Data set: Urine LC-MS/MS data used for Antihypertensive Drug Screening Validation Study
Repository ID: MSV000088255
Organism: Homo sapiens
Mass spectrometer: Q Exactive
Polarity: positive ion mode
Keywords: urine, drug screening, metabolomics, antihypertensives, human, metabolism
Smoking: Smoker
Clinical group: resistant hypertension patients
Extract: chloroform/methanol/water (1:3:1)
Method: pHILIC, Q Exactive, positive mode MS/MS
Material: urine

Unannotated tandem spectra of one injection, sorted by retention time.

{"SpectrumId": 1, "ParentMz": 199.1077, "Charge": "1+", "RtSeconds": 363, "peakList": {"55.054": 225, "69.070": 1000, "70.065": 293, "108.069": 170, "109.076": 207, "111.117": 718, "121.076": 451, "125.071": 199, "133.076": 235, "135.092": 532, "156.065": 160, "163.087": 413, "181.096": 366, "199.107": 939}}

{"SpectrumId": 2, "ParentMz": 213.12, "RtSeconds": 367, "peakList": {"57.045": 45, "83.060": 38, "84.056": 211, "123.092": 21, "135.092": 31, "149.108": 30, "169.073": 31, "170.080": 1000, "177.103": 29, "185.103": 849, "195.113": 27, "213.122": 92}}

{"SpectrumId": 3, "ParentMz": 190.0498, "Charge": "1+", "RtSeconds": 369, "peakList": {"81.034": 98, "89.039": 198, "110.060": 189, "116.050": 271, "134.060": 64, "149.023": 28, "162.055": 1000, "172.097": 21, "190.051": 555}}

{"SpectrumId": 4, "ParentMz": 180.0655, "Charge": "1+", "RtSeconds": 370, "peakList": {"53.039": 201, "77.038": 26, "95.050": 49, "105.033": 1000, "121.967": 33, "144.983": 21, "163.123": 37, "180.066": 39}}

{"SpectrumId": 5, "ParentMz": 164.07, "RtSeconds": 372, "peakList": {"57.034": 42, "79.054": 38, "92.026": 60, "100.076": 1000, "106.066": 57, "107.069": 124, "117.057": 107, "118.035": 35, "118.060": 416, "123.044": 35, "130.066": 37, "131.069": 469, "133.085": 468, "164.072": 144}}

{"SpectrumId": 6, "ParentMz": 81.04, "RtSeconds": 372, "peakList": {"53.998": 323, "54.034": 1000}}

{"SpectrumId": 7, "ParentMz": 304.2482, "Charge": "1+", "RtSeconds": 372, "peakList": {"53.002": 51, "55.054": 100, "69.070": 682, "83.085": 36, "85.029": 48, "111.117": 1000, "130.064": 49, "199.169": 128}}

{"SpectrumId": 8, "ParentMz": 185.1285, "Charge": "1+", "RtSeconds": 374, "peakList": {"69.034": 56, "70.065": 133, "98.060": 588, "100.076": 62, "125.108": 163, "126.092": 1000, "143.119": 91, "170.080": 29, "185.129": 257}}

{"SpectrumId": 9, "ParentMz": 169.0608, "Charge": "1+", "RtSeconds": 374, "peakList": {"54.034": 81, "70.065": 97, "81.045": 75, "84.045": 70, "95.060": 229, "96.068": 219, "97.076": 364, "100.076": 57, "105.037": 150, "109.076": 55, "123.055": 1000, "125.071": 371, "151.087": 48, "169.060": 312}}

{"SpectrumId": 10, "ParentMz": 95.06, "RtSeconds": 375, "peakList": {"53.998": 1000, "54.034": 791, "68.050": 82, "95.060": 488}}

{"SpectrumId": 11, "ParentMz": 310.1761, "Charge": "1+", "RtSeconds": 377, "peakList": {"56.050": 57, "83.061": 50, "84.044": 639, "85.028": 103, "91.054": 381, "96.044": 171, "129.065": 127, "130.050": 1000, "136.075": 149, "147.077": 117, "247.108": 56, "248.091": 85, "265.120": 160}}

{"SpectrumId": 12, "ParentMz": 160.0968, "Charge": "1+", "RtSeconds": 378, "peakList": {"55.055": 52, "56.050": 51, "68.050": 47, "69.034": 223, "70.065": 278, "72.081": 122, "86.060": 248, "96.081": 52, "98.060": 891, "98.096": 232, "100.075": 582, "124.076": 157, "142.086": 1000, "160.097": 750}}

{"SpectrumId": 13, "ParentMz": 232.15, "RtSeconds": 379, "peakList": {"57.034": 26, "60.081": 30, "67.014": 23, "85.029": 1000, "110.036": 24, "129.013": 28, "173.082": 132, "198.871": 28, "200.918": 27, "232.154": 429}}

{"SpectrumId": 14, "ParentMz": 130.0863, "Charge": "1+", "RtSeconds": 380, "peakList": {"57.070": 21, "58.066": 157, "67.054": 102, "73.028": 73, "84.081": 476, "94.065": 67, "95.050": 68, "112.076": 1000, "113.060": 69, "130.087": 569}}

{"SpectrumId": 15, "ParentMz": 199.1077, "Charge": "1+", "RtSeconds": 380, "peakList": {"55.055": 203, "69.070": 878, "70.065": 226, "108.069": 149, "109.076": 266, "111.116": 611, "121.076": 446, "133.076": 250, "135.092": 418, "151.087": 234, "158.155": 149, "163.087": 494, "181.096": 495, "199.107": 1000}}

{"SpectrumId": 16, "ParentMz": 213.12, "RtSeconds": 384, "peakList": {"57.045": 59, "83.060": 48, "84.056": 284, "123.091": 29, "135.092": 33, "147.092": 23, "149.108": 42, "169.073": 48, "170.080": 1000, "177.102": 37, "185.103": 984, "195.113": 33, "213.122": 88}}

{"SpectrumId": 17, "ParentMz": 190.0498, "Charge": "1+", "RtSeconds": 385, "peakList": {"81.034": 103, "89.039": 175, "116.050": 249, "134.060": 67, "162.055": 1000, "190.051": 446}}

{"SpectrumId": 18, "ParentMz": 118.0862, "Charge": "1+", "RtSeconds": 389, "peakList": {"58.066": 1000, "76.076": 269, "100.075": 231, "118.086": 203}}

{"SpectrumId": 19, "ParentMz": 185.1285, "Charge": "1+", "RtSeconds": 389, "peakList": {"69.034": 58, "70.065": 138, "98.060": 579, "100.075": 59, "125.108": 177, "126.092": 1000, "143.118": 100, "170.080": 28, "185.129": 265}}

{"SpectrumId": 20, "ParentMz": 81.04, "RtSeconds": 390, "peakList": {"53.998": 444, "54.034": 1000, "74.008": 20}}

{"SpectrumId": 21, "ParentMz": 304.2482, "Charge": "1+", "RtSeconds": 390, "peakList": {"53.002": 71, "55.054": 117, "69.070": 766, "83.085": 31, "111.116": 1000, "130.066": 45, "199.169": 141}}

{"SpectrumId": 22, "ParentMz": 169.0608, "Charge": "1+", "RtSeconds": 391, "peakList": {"54.034": 82, "70.065": 61, "81.045": 96, "84.045": 69, "95.060": 234, "96.068": 225, "97.076": 338, "100.075": 90, "105.037": 164, "109.077": 71, "123.055": 1000, "125.071": 342, "151.087": 55, "169.060": 317}}

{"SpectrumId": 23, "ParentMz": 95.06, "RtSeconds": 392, "peakList": {"53.998": 1000, "54.034": 838, "68.050": 22, "95.060": 384}}

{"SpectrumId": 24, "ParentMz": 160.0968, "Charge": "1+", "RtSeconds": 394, "peakList": {"55.055": 33, "57.034": 34, "68.050": 30, "69.034": 253, "70.065": 340, "72.081": 50, "86.060": 205, "96.081": 148, "98.060": 813, "98.096": 236, "100.075": 390, "124.076": 99, "142.086": 1000, "160.096": 567}}

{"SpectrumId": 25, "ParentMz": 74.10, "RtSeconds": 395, "peakList": {"57.045": 333, "57.138": 12, "58.066": 52, "58.559": 11, "59.073": 13, "63.576": 12, "74.096": 1000}}

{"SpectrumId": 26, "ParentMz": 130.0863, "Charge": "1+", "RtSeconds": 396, "peakList": {"57.070": 24, "58.066": 147, "67.054": 71, "69.070": 25, "70.065": 35, "73.028": 68, "84.081": 540, "94.065": 29, "95.049": 40, "96.045": 22, "112.076": 1000, "113.060": 103, "130.087": 542}}

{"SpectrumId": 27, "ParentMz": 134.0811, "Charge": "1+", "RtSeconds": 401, "peakList": {"56.050": 532, "74.060": 1000, "88.021": 20, "88.039": 32, "102.055": 23, "134.082": 111}}

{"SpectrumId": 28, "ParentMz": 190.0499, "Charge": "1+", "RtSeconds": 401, "peakList": {"81.034": 113, "89.039": 251, "107.060": 28, "108.065": 29, "116.050": 268, "134.060": 36, "149.025": 33, "162.055": 1000, "190.051": 435}}

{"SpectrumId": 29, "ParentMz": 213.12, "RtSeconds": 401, "peakList": {"57.045": 39, "83.060": 39, "84.056": 239, "123.091": 23, "135.092": 37, "149.108": 29, "168.068": 27, "169.073": 34, "170.080": 989, "177.103": 29, "185.103": 1000, "195.113": 24, "213.122": 123}}

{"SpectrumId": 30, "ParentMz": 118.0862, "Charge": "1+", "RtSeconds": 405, "peakList": {"58.065": 1000, "59.073": 51, "76.075": 306, "100.076": 256, "118.086": 281}}

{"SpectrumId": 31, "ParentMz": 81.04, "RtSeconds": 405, "peakList": {"53.998": 448, "54.034": 1000}}

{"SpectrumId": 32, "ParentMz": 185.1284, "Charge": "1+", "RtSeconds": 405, "peakList": {"69.034": 56, "70.065": 117, "98.060": 557, "100.076": 22, "125.108": 178, "126.092": 1000, "143.119": 71, "168.070": 26, "170.080": 72, "185.129": 311}}

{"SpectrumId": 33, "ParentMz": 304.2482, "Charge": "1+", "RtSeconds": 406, "peakList": {"53.002": 64, "55.054": 166, "69.070": 826, "83.085": 23, "111.117": 1000, "130.066": 55, "199.169": 110}}

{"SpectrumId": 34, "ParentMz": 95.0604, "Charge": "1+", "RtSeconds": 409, "peakList": {"53.998": 1000, "54.034": 876, "68.050": 37, "95.060": 400}}

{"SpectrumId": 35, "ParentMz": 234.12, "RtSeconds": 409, "peakList": {"62.929": 396, "80.049": 49, "96.044": 66, "169.872": 54, "187.883": 1000, "193.097": 190, "210.900": 417}}

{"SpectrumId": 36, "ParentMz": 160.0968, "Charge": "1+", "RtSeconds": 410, "peakList": {"57.034": 62, "58.066": 31, "68.050": 26, "69.034": 264, "70.065": 315, "72.080": 38, "86.060": 239, "96.081": 146, "98.060": 954, "98.096": 321, "100.076": 290, "124.076": 168, "142.086": 1000, "160.097": 737}}

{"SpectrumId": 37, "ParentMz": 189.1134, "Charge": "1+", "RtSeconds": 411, "peakList": {"64.927": 48, "66.034": 460, "106.905": 24, "107.060": 1000, "123.965": 25, "148.087": 440, "189.113": 756}}

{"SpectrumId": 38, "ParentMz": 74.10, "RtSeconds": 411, "peakList": {"55.199": 11, "56.050": 14, "57.045": 318, "57.070": 15, "58.066": 70, "59.073": 52, "60.437": 13, "63.009": 13, "72.426": 11, "74.096": 1000}}

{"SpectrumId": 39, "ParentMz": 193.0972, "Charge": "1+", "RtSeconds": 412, "peakList": {"58.065": 20, "59.050": 256, "79.042": 88, "79.054": 22, "80.049": 527, "96.044": 241, "98.060": 91, "106.065": 50, "113.059": 48, "118.065": 53, "134.060": 239, "162.055": 81, "163.087": 173, "193.097": 1000}}

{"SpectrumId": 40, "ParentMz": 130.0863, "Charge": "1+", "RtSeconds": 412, "peakList": {"57.070": 30, "58.066": 158, "67.054": 120, "69.070": 28, "70.065": 22, "73.028": 38, "84.081": 523, "94.066": 29, "95.050": 87, "112.076": 1000, "113.060": 284, "130.087": 640}}

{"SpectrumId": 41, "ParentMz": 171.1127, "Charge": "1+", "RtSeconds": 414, "peakList": {"55.054": 181, "57.057": 129, "72.045": 323, "84.045": 126, "84.081": 171, "89.071": 212, "96.017": 111, "96.068": 240, "112.076": 186, "125.071": 425, "125.108": 1000, "130.087": 194, "153.103": 108, "171.113": 791}}

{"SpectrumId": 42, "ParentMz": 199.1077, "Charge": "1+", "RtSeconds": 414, "peakList": {"55.054": 197, "69.070": 894, "70.065": 240, "109.076": 365, "111.116": 568, "121.076": 712, "125.071": 243, "133.076": 263, "135.092": 698, "137.072": 161, "151.086": 288, "163.087": 709, "181.096": 516, "199.107": 1000}}

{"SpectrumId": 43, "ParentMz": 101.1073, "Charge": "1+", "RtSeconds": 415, "peakList": {"55.054": 340, "56.050": 43, "57.057": 64, "58.066": 169, "59.061": 203, "60.044": 26, "72.081": 1000, "84.081": 42, "101.107": 73}}

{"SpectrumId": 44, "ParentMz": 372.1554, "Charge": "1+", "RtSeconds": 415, "peakList": {"79.042": 160, "80.049": 53, "96.044": 429, "98.060": 165, "162.055": 21, "163.087": 25, "193.097": 1000, "356.212": 48}}

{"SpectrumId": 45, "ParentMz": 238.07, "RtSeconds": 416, "peakList": {"64.928": 480, "173.868": 42, "187.883": 30, "191.878": 1000, "193.097": 27, "196.885": 20, "214.895": 545}}

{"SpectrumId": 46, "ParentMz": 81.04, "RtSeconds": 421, "peakList": {"53.998": 383, "54.034": 1000}}

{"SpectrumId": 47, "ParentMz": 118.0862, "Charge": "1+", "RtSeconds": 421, "peakList": {"53.039": 24, "58.065": 1000, "59.073": 128, "72.045": 23, "76.076": 311, "100.076": 304, "118.086": 741}}

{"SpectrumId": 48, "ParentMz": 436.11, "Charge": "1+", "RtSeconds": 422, "peakList": {"67.054": 86, "95.049": 35, "113.059": 1000, "130.087": 227, "133.101": 24, "193.016": 45, "210.043": 565, "280.909": 23, "302.989": 22, "331.990": 22}}

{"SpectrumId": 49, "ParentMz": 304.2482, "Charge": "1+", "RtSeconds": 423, "peakList": {"53.002": 71, "55.054": 118, "69.070": 782, "83.085": 23, "91.054": 24, "111.117": 1000, "130.066": 26, "199.169": 137}}

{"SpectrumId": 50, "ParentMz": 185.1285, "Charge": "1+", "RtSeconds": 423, "peakList": {"53.039": 58, "56.049": 58, "69.034": 54, "70.065": 306, "78.991": 56, "84.044": 56, "98.060": 628, "125.108": 106, "126.092": 1000, "144.065": 187, "167.117": 94, "168.068": 93, "170.080": 269, "185.129": 556}}

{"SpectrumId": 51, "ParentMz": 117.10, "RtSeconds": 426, "peakList": {"72.045": 659, "74.097": 1000, "100.076": 691, "117.103": 292}}

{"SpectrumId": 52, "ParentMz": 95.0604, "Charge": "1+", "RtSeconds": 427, "peakList": {"53.998": 1000, "54.034": 743, "68.050": 25, "95.060": 272}}

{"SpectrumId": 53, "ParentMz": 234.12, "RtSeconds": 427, "peakList": {"62.930": 361, "80.049": 73, "96.045": 35, "134.060": 24, "169.872": 47, "187.883": 1000, "193.097": 205, "210.900": 517}}

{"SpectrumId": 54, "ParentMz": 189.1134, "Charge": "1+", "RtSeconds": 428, "peakList": {"64.927": 31, "66.034": 516, "106.905": 22, "107.060": 1000, "123.965": 22, "144.101": 27, "148.087": 408, "189.113": 868}}

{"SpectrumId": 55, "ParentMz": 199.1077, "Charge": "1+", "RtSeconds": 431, "peakList": {"66.034": 128, "69.070": 392, "108.068": 127, "109.077": 382, "111.117": 279, "121.076": 512, "125.071": 161, "133.076": 272, "135.092": 418, "151.087": 132, "153.090": 98, "163.087": 494, "181.097": 366, "199.108": 1000}}

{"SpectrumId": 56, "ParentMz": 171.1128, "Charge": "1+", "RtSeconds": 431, "peakList": {"55.054": 176, "72.045": 285, "72.081": 264, "84.045": 598, "84.081": 216, "96.068": 238, "112.076": 248, "125.071": 328, "125.108": 761, "126.092": 143, "130.050": 328, "130.087": 159, "153.103": 237, "171.113": 1000}}

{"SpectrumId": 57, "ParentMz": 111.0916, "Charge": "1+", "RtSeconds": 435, "peakList": {"56.050": 42, "70.065": 107, "81.045": 7, "83.060": 29, "95.060": 20, "96.068": 130, "111.092": 1000}}

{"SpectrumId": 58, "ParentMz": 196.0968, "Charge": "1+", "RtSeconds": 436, "peakList": {"53.039": 84, "65.039": 146, "69.034": 75, "70.065": 82, "79.018": 324, "81.034": 445, "97.029": 197, "121.028": 338, "121.048": 75, "125.023": 1000, "132.081": 65, "150.092": 169, "178.086": 268, "196.096": 710}}

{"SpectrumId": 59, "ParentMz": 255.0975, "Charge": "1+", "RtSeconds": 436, "peakList": {"53.039": 91, "56.050": 84, "81.034": 498, "83.060": 48, "84.045": 1000, "84.081": 117, "109.029": 361, "126.055": 145, "129.066": 56, "130.050": 774, "147.077": 34, "167.117": 29, "209.127": 37, "238.071": 41}}

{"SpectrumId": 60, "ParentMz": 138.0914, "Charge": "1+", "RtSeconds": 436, "peakList": {"65.039": 19, "67.041": 21, "80.049": 9, "82.065": 29, "92.049": 22, "93.057": 48, "94.065": 67, "95.072": 8, "96.044": 274, "108.044": 20, "110.060": 352, "120.044": 20, "123.068": 246, "138.091": 1000}}

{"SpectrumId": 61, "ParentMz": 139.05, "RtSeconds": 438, "peakList": {"66.034": 74, "93.045": 395, "111.063": 29, "121.040": 1000, "124.071": 23, "139.049": 26}}

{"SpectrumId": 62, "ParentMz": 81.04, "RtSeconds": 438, "peakList": {"53.039": 348, "53.998": 349, "54.034": 1000, "61.016": 22}}

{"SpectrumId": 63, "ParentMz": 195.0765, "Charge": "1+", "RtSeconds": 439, "peakList": {"65.039": 181, "92.050": 327, "110.060": 25, "120.044": 1000, "125.047": 54, "149.071": 61, "153.065": 45, "154.069": 134, "195.077": 74}}

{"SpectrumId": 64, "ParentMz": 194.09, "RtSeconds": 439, "peakList": {"67.042": 27, "78.034": 21, "80.049": 43, "96.044": 46, "108.044": 23, "110.060": 129, "122.023": 21, "126.055": 157, "136.039": 56, "153.065": 1000}}

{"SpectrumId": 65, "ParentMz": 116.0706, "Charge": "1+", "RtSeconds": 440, "peakList": {"55.018": 398, "55.054": 129, "56.050": 32, "57.034": 112, "58.066": 17, "70.065": 316, "71.049": 99, "72.045": 22, "94.929": 15, "98.060": 484, "99.044": 26, "99.101": 15, "99.958": 18, "116.071": 1000}}

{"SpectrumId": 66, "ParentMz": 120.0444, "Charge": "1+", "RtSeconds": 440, "peakList": {"65.039": 699, "92.050": 1000, "110.060": 44, "120.044": 795}}

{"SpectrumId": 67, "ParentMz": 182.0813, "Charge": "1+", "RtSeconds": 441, "peakList": {"80.049": 124, "91.055": 119, "93.057": 104, "94.065": 99, "108.044": 559, "109.053": 223, "111.044": 137, "118.065": 376, "120.080": 119, "122.060": 171, "126.055": 114, "136.076": 466, "164.070": 928, "182.081": 1000}}

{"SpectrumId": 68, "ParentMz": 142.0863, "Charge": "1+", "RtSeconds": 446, "peakList": {"55.054": 39, "56.050": 38, "68.050": 732, "72.080": 35, "81.034": 42, "86.060": 18, "96.081": 698, "114.055": 32, "124.076": 17, "142.087": 1000}}

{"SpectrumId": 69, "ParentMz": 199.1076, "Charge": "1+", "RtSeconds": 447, "peakList": {"56.050": 78, "61.029": 80, "69.070": 260, "109.076": 897, "111.117": 150, "112.076": 67, "121.076": 134, "135.091": 164, "156.065": 204, "158.027": 100, "163.087": 107, "171.088": 211, "181.097": 134, "199.107": 1000}}

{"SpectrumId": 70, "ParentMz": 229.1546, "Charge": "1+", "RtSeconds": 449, "peakList": {"70.065": 1000, "80.049": 93, "86.096": 339, "116.071": 517, "121.076": 87, "122.084": 320, "139.088": 84, "142.087": 98, "147.092": 99, "149.071": 110, "151.087": 339, "193.097": 153, "211.107": 197, "229.156": 695}}

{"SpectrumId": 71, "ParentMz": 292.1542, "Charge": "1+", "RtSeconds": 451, "peakList": {"65.039": 47, "91.055": 292, "94.065": 58, "96.081": 66, "103.055": 127, "119.049": 189, "131.049": 145, "137.060": 127, "151.075": 92, "179.070": 70, "183.080": 114, "215.107": 39, "274.144": 120, "292.154": 1000}}

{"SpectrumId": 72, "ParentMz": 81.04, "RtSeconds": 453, "peakList": {"53.039": 137, "53.998": 335, "54.034": 1000, "54.077": 21}}

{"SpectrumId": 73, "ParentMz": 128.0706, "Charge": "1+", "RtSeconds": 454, "peakList": {"55.055": 95, "57.045": 218, "72.045": 24, "82.065": 927, "86.060": 1000, "97.029": 30, "100.076": 25, "110.060": 29, "128.071": 322}}

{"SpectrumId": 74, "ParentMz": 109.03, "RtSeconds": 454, "peakList": {"58.975": 25, "62.990": 1000, "63.064": 27, "65.006": 479, "91.021": 32, "109.032": 339}}

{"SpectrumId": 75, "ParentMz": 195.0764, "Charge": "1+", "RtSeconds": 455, "peakList": {"65.039": 170, "70.065": 22, "92.050": 344, "120.044": 1000, "125.071": 27, "154.050": 29, "195.076": 47}}

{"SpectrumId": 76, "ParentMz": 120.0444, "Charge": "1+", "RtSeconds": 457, "peakList": {"65.039": 631, "92.050": 1000, "110.060": 76, "120.044": 759}}

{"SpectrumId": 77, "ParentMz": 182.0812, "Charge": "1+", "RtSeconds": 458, "peakList": {"80.049": 83, "91.054": 94, "94.065": 18, "108.044": 788, "109.053": 411, "117.057": 39, "118.065": 500, "119.073": 55, "120.080": 199, "122.060": 24, "136.076": 87, "146.060": 45, "164.072": 755, "182.081": 1000}}

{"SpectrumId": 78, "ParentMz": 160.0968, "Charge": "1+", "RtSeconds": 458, "peakList": {"55.054": 64, "56.050": 69, "68.050": 237, "70.065": 156, "82.065": 30, "83.049": 28, "86.060": 204, "96.081": 280, "98.060": 45, "100.076": 737, "114.091": 81, "142.087": 1000, "160.097": 209}}

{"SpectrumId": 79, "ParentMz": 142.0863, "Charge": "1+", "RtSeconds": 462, "peakList": {"56.050": 49, "68.050": 739, "96.081": 618, "114.055": 31, "142.087": 1000}}

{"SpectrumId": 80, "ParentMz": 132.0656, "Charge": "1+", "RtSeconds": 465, "peakList": {"56.050": 278, "58.029": 72, "62.929": 44, "70.065": 212, "72.045": 122, "72.081": 76, "75.044": 83, "86.061": 55, "86.096": 62, "88.075": 324, "90.055": 56, "114.055": 1000, "114.091": 215, "132.065": 502}}

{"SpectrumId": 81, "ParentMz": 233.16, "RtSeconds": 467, "peakList": {"57.034": 22, "60.081": 36, "61.085": 20, "85.029": 1000, "86.032": 554, "88.039": 25, "173.082": 72, "174.084": 165, "187.883": 25, "210.897": 22, "233.157": 614}}

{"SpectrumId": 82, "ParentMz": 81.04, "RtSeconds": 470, "peakList": {"53.039": 46, "53.998": 311, "54.034": 1000}}

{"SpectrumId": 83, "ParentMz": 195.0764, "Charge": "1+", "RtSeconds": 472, "peakList": {"65.039": 140, "80.050": 70, "89.059": 71, "92.050": 149, "96.044": 81, "105.044": 134, "108.044": 97, "110.060": 97, "111.032": 71, "120.044": 294, "126.055": 129, "153.054": 93, "154.050": 1000, "195.075": 305}}

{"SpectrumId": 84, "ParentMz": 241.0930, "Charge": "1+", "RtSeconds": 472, "peakList": {"53.003": 32, "55.030": 75, "57.034": 52, "58.066": 86, "67.018": 240, "84.081": 48, "97.029": 57, "110.034": 239, "110.072": 55, "125.108": 56, "127.061": 130, "128.045": 1000, "136.051": 44, "171.114": 61}}

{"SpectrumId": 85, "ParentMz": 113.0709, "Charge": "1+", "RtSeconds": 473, "peakList": {"68.050": 188, "70.065": 21, "95.060": 1000, "96.064": 66, "113.070": 319}}

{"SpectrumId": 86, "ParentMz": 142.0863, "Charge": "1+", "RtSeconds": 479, "peakList": {"55.054": 15, "56.050": 63, "68.050": 696, "82.065": 18, "86.060": 20, "95.060": 18, "96.058": 24, "96.064": 150, "96.081": 629, "100.076": 204, "114.055": 41, "142.087": 1000}}

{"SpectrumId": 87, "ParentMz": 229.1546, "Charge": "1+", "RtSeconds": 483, "peakList": {"58.065": 82, "60.081": 43, "68.050": 26, "70.065": 708, "96.081": 65, "98.060": 16, "114.055": 42, "114.091": 20, "116.071": 15, "124.075": 22, "142.087": 229, "229.153": 1000}}

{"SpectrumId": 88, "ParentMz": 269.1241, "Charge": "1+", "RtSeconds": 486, "peakList": {"55.018": 58, "72.044": 127, "81.045": 105, "83.060": 180, "93.045": 143, "95.060": 67, "110.072": 1000, "114.055": 65, "122.071": 101, "134.059": 75, "136.062": 71, "156.077": 479, "223.118": 78, "269.124": 227}}

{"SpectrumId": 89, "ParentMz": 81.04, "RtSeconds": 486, "peakList": {"53.039": 52, "53.998": 269, "54.034": 1000}}

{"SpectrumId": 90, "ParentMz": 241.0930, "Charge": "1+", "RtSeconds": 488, "peakList": {"53.002": 31, "55.029": 77, "57.034": 79, "58.065": 83, "67.018": 221, "82.040": 40, "84.081": 38, "97.028": 60, "110.035": 377, "127.061": 119, "128.045": 1000, "136.051": 45, "152.046": 28, "241.093": 30}}

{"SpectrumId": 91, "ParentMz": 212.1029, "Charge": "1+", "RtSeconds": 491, "peakList": {"58.066": 356, "68.050": 159, "72.081": 310, "83.061": 116, "90.091": 214, "95.060": 304, "96.068": 507, "109.076": 1000, "123.011": 355, "124.087": 485, "136.088": 220, "153.067": 127, "168.068": 125, "170.092": 147}}
